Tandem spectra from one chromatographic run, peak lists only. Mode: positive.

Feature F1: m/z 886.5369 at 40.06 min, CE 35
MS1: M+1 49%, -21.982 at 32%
> 25 %:
856.5355, 857.5368, 858.5506, 859.5904, 868.5004, 869.5714
5–25 %:
745.5012, 828.5131, 840.5291, 841.5142
≤ 5 %:
773.3995, 801.5374, 829.6295, 842.5746, 860.6764, 870.5041

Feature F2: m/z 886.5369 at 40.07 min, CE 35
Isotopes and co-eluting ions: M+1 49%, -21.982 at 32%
> 25 %:
856.5452, 857.7274, 858.6102, 859.5211, 868.5578, 869.4915
5–25 %:
745.4631, 801.5200, 828.5635, 829.5901, 840.5250, 841.4948, 842.5755, 860.4772, 870.5232
≤ 5 %:
746.4145, 773.4932

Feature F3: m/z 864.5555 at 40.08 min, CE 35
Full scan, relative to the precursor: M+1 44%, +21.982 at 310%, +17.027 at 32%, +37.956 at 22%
> 25 %:
846.3976, 847.4008
5–25 %:
751.3522, 836.3338
≤ 5 %:
733.3735

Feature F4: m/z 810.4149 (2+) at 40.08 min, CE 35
> 25 %:
680.0494, 736.3291, 736.9539, 801.8117, 1164.4166
5–25 %:
665.8507, 666.5480, 681.0688, 722.3226, 723.1013, 788.0438, 793.4537, 802.5975, 994.3621, 1065.3562, 1066.4368, 1165.4907, 1221.4646, 1222.5721
≤ 5 %:
308.2311, 995.4251

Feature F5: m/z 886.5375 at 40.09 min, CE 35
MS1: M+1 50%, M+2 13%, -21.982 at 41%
> 25 %:
856.5250, 857.5672, 858.5598, 859.5411, 868.5604, 869.5751
5–25 %:
828.5317, 829.5923, 840.6245, 841.5369
≤ 5 %:
745.5795, 773.4326, 801.4926, 842.5400, 860.6976

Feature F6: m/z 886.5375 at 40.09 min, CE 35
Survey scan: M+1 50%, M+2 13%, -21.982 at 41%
> 25 %:
856.5473, 857.6286, 858.5464, 859.5236, 868.5499, 869.5571
5–25 %:
745.5275, 773.5106, 828.5013, 840.5839, 841.6294, 842.5539, 860.5251, 870.5081
≤ 5 %:
801.5305, 829.5079

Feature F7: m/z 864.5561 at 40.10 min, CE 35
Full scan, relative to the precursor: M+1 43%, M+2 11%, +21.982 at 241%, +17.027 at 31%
> 25 %:
846.3526, 847.3867
5–25 %:
751.2845, 836.3709

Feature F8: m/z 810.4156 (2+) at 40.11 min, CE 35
> 25 %:
680.0723, 736.3193, 736.9924, 801.8249, 1164.4055
5–25 %:
308.2694, 666.1212, 680.9426, 722.6443, 727.6665, 787.9006, 788.7028, 793.2467, 802.5405, 994.3642, 1065.4529, 1066.5260, 1165.4812, 1166.5652, 1221.5171, 1222.5515
≤ 5 %:
456.2031

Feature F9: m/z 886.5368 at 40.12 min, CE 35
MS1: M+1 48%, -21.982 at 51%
> 25 %:
856.5231, 857.5571, 858.5604, 859.5547, 868.5319, 869.5947
5–25 %:
745.5631, 828.4823, 829.5813, 840.5602, 841.5486, 842.5497, 860.6119
≤ 5 %:
801.5773

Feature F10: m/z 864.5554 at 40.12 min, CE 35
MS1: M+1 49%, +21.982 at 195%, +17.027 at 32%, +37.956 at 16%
> 25 %:
846.3582, 847.3713
5–25 %:
751.3069
≤ 5 %:
836.3560

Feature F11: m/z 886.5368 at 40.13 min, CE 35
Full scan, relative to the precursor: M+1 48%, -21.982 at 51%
> 25 %:
856.5109, 857.5812, 858.5621, 859.5427, 868.5447, 869.5950
5–25 %:
745.5428, 773.5587, 801.4667, 828.5383, 840.0427, 840.6500, 841.6034, 842.5281, 860.4992, 870.5222
≤ 5 %:
829.5104

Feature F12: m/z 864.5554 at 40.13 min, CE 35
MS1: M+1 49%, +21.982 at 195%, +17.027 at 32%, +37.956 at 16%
> 25 %:
846.4193, 847.4302
5–25 %:
751.3099, 848.3978
≤ 5 %:
836.3099

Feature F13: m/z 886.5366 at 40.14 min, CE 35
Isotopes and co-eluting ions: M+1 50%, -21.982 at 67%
> 25 %:
856.5303, 857.5270, 858.5530, 859.5845, 868.5124, 869.5400
5–25 %:
745.4594, 828.5920, 840.5280, 841.5811, 860.6516, 870.5539
≤ 5 %:
829.5892, 842.5582

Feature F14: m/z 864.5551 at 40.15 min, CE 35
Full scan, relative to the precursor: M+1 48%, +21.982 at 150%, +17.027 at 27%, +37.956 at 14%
> 25 %:
846.4061, 847.4055
5–25 %:
751.3653, 836.4250
≤ 5 %:
733.3849, 819.2496

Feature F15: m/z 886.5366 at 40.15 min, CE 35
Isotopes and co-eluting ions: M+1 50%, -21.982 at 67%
> 25 %:
856.5587, 857.5687, 858.5300, 859.5908, 868.5052, 869.5162
5–25 %:
745.5193, 801.4454, 828.5565, 840.5507, 841.5364, 842.5864, 860.5527, 870.5645
≤ 5 %:
829.4521

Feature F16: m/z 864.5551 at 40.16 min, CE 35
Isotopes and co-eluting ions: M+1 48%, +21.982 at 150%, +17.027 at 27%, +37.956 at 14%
> 25 %:
846.4093, 847.4190
5–25 %:
751.2747, 836.3920, 848.4800

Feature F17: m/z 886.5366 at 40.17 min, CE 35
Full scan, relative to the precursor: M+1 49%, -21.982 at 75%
> 25 %:
856.5204, 857.6343, 858.5751, 859.5423, 868.5681, 869.5803
5–25 %:
745.4951, 828.5452, 829.5479, 840.5720, 841.5067, 842.6149, 860.6599
≤ 5 %:
773.4019, 870.5458

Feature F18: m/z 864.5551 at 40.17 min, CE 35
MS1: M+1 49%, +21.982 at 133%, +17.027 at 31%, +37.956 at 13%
> 25 %:
846.4218, 847.4055
5–25 %:
751.3364, 836.3771
≤ 5 %:
819.4527

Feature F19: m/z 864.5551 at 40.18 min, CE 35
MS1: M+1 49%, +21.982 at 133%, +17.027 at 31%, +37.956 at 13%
> 25 %:
846.4183, 847.4395
5–25 %:
751.2889, 836.3740, 848.4206

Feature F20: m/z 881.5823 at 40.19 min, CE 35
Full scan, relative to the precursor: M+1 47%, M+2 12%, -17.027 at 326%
> 25 %:
407.2057, 511.2802, 551.4938, 644.1474, 718.5211, 743.4212, 806.2865, 821.6345, 845.5170, 854.1047, 863.4413
5–25 %:
374.8068, 835.1808

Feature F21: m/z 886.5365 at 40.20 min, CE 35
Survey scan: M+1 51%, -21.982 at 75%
> 25 %:
856.5239, 857.5676, 858.5736, 859.5763, 868.5560, 869.6083
5–25 %:
745.5649, 828.4856, 840.6237, 841.5610, 860.4984
≤ 5 %:
801.4985, 829.5622, 842.6375

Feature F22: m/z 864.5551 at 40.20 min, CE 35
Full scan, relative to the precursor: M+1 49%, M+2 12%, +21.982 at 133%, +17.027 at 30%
> 25 %:
846.3505, 847.4527
5–25 %:
751.3167
≤ 5 %:
733.3787, 836.3956

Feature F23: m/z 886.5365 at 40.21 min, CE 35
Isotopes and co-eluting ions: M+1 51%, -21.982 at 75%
> 25 %:
856.5347, 857.7249, 858.6090, 859.5153, 868.5577, 869.5377
5–25 %:
745.4402, 801.5261, 828.4802, 840.6291, 841.6226, 860.5303, 870.5594
≤ 5 %:
773.4957, 829.5565, 842.6049

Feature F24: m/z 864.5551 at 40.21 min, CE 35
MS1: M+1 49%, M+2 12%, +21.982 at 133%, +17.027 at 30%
> 25 %:
846.3774, 847.3760
5–25 %:
751.3646, 836.3608, 848.4355

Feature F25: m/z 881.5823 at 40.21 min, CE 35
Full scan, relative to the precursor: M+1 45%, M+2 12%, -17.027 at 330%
> 25 %:
361.1984, 492.2001, 572.6617, 585.2503, 667.3771, 817.4813, 827.5787, 845.3677, 862.5482

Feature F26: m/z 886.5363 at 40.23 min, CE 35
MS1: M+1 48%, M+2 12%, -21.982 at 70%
> 25 %:
856.5860, 857.5704, 858.5190, 859.5611, 868.4720, 869.5516
5–25 %:
745.6248, 828.5428, 829.5211, 840.0022, 840.6385, 841.5609, 860.6419, 870.6006
≤ 5 %:
801.4490, 842.5761

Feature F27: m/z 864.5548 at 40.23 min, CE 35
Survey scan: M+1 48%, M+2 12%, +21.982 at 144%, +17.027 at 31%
> 25 %:
846.3854, 847.4316
5–25 %:
751.3762, 836.4600
≤ 5 %:
733.3332

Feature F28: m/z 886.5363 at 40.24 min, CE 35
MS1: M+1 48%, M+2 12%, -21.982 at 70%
> 25 %:
856.5428, 857.5598, 858.5615, 859.5204, 868.4957, 869.5482
5–25 %:
745.5015, 828.5562, 840.5827, 841.4984, 842.4930, 860.5098, 870.5206
≤ 5 %:
801.4419, 829.5230

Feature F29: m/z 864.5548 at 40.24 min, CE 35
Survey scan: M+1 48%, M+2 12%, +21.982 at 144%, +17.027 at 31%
> 25 %:
846.4299, 847.4119
5–25 %:
751.3076, 836.2511, 848.4029

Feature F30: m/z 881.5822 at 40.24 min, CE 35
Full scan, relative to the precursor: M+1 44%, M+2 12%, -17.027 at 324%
> 25 %:
329.1769, 553.5391, 590.5800, 592.6558, 693.2828, 832.3135, 833.0421, 863.2620, 872.7050
5–25 %:
861.2015

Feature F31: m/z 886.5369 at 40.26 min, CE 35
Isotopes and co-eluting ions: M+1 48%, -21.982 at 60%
> 25 %:
856.5703, 857.5734, 858.5414, 859.5536, 868.5015, 869.5395
5–25 %:
745.5439, 828.5365, 840.5659, 841.5992, 860.5865
≤ 5 %:
773.4476, 801.5025, 829.5328, 839.9232, 842.6149

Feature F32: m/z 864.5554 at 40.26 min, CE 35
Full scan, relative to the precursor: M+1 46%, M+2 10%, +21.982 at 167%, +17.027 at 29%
> 25 %:
846.3652, 847.3965
5–25 %:
751.2458, 836.3159

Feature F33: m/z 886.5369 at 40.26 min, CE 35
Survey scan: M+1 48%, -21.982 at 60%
> 25 %:
856.5159, 857.5784, 858.5906, 859.5278, 868.5485, 869.5335
5–25 %:
828.5602, 829.5984, 840.4554, 841.5933, 860.5461, 870.5015
≤ 5 %:
745.5596, 773.5034, 801.3898, 842.5352

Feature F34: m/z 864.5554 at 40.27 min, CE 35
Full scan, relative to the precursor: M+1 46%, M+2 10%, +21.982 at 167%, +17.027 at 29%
> 25 %:
846.4236, 847.3813
5–25 %:
751.2969, 836.3339, 848.3922

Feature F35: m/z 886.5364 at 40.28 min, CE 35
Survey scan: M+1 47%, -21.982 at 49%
> 25 %:
856.5331, 857.7386, 858.6097, 859.5226, 868.5106, 869.4572
5–25 %:
745.4788, 828.4875, 829.5744, 840.5900, 841.5459, 842.5931, 860.5654, 870.4228
≤ 5 %:
773.3997, 801.5415

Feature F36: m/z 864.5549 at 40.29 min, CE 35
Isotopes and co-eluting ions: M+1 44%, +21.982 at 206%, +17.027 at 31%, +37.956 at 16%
> 25 %:
846.4034, 847.4351
5–25 %:
751.3694, 836.3347

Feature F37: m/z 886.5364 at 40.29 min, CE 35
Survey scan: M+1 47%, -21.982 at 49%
> 25 %:
856.5331, 857.5386, 858.5641, 859.5477, 868.5245, 869.5395
5–25 %:
745.4597, 828.5643, 829.5296, 840.4864, 841.5484, 860.5832, 870.5092
≤ 5 %:
773.5517, 842.5171

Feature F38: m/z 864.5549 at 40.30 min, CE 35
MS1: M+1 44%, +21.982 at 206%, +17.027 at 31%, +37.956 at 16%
> 25 %:
846.3416, 847.3862
≤ 5 %:
751.2769, 752.3552

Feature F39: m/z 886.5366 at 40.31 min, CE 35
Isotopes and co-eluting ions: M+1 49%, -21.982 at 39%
> 25 %:
856.5096, 857.5309, 858.5621, 859.5748, 868.5405, 869.5624
5–25 %:
745.4278, 828.4970, 829.5403, 840.5862, 841.6232, 860.5311
≤ 5 %:
773.5390, 870.5345

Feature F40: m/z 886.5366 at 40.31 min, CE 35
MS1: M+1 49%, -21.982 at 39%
> 25 %:
856.5308, 857.5526, 858.5318, 859.5795, 868.4943, 869.5635
5–25 %:
745.4877, 801.4901, 828.4338, 829.5012, 840.5719, 841.5479, 860.5538, 870.5750
≤ 5 %:
772.5895, 842.4708

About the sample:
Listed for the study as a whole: Jatropha curcas, blank sample
MS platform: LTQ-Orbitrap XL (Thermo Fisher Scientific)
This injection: isolate: KDRI2022_SE15_JC0001; dev stage: stage 1 (female flower-buds); organism: Jatropha curcas
Study: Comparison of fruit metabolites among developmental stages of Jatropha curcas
